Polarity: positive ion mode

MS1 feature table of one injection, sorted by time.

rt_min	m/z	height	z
11.36	412.217	3.3e1	-
11.36	139.987	3.0e1	-
11.36	502.325	2.1e1	-
11.37	543.321	4.4e1	-
11.37	158.960	3.9e1	-
11.37	535.215	2.1e1	-
11.38	139.992	2.5e1	-
11.39	482.321	4.6e1	-
11.39	1024.577	2.5e1	-
11.39	111.520	2.3e1	-
11.39	241.197	2.2e1	-
11.40	563.189	3.3e1	-
11.41	511.256	3.4e1	-
11.41	559.181	3.2e1	-
11.41	229.049	3.1e1	-
11.41	569.234	2.2e1	-
11.42	500.277	3.9e1	-
11.42	1056.619	7.0e1	-
11.42	470.238	6.7e1	-
11.42	701.374	4.6e1	-
11.42	596.319	3.8e1	-
11.42	524.289	3.7e1	-
11.43	529.250	7.2e1	-
11.43	460.283	6.5e1	-
11.43	601.260	6.1e1	-
11.43	498.316	3.2e1	-
11.43	413.218	2.8e1	-
11.44	635.201	7.0e1	1
11.44	983.536	4.7e1	-
11.44	338.281	2.2e1	-
11.45	955.565	2.8e1	-
11.45	1041.554	2.8e1	-
11.45	560.184	2.5e1	-
11.46	334.246	6.0e1	-
11.46	955.580	2.9e1	-
11.46	241.201	2.5e1	-
11.46	634.206	2.2e1	-
11.46	522.904	2.0e1	-
11.47	1026.571	4.7e1	-
11.47	506.260	2.9e1	-
11.47	545.251	2.3e1	-
11.47	1025.583	2.3e1	-
11.48	1010.500	2.4e1	-
11.48	1036.586	2.2e1	-
11.49	540.751	2.2e1	-
11.49	1013.531	2.0e1	-
11.50	452.241	7.1e1	-
11.50	984.543	5.4e1	-
11.51	139.988	2.7e1	-
11.51	241.197	2.3e1	-
11.51	431.183	2.2e1	-
11.52	544.287	3.0e1	-
11.53	1057.633	8.6e1	1
11.53	1053.616	6.2e1	-
11.53	1011.521	4.3e1	-
11.53	568.228	3.7e1	-
11.53	571.247	2.9e1	-
11.53	1073.486	2.4e1	-
11.53	453.240	2.4e1	-
11.53	501.283	2.1e1	-
11.53	1026.581	3.3e1	-
11.53	1039.670	2.4e1	-
11.53	524.754	2.4e1	-
11.53	269.177	2.0e1	-
11.54	539.300	7.3e1	-
11.54	334.249	6.4e1	-
11.54	561.383	4.5e1	-
11.54	619.257	3.1e1	-
11.54	1080.505	2.0e1	-
11.55	1025.596	2.7e1	-
11.55	413.211	2.2e1	-
11.56	558.172	3.3e1	-
11.56	560.180	3.1e1	-
11.56	1046.570	3.1e1	-
11.56	545.263	2.8e1	-
11.56	1078.523	2.7e1	1
11.57	507.270	8.5e1	-
11.57	259.207	6.3e1	-
11.57	412.204	3.5e1	-
11.57	985.551	2.9e1	-
11.57	526.258	2.2e1	-
11.57	956.572	2.1e1	-
11.58	1009.501	4.3e1	-
11.58	569.236	3.5e1	-
11.58	1010.521	3.1e1	-
11.58	1076.521	2.4e1	-
11.58	392.184	2.0e1	-
11.58	529.253	7.9e1	-
11.58	571.240	3.6e1	-
11.58	1054.621	3.2e1	-
11.59	1024.601	4.4e1	-
11.59	243.214	4.1e1	-
11.59	229.049	3.5e1	-
11.59	553.280	3.4e1	-
11.59	559.180	3.1e1	-
11.59	1073.500	2.9e1	-
11.59	141.967	2.9e1	-
11.59	544.280	2.6e1	2
11.59	545.782	2.4e1	-
11.59	1043.571	2.3e1	1
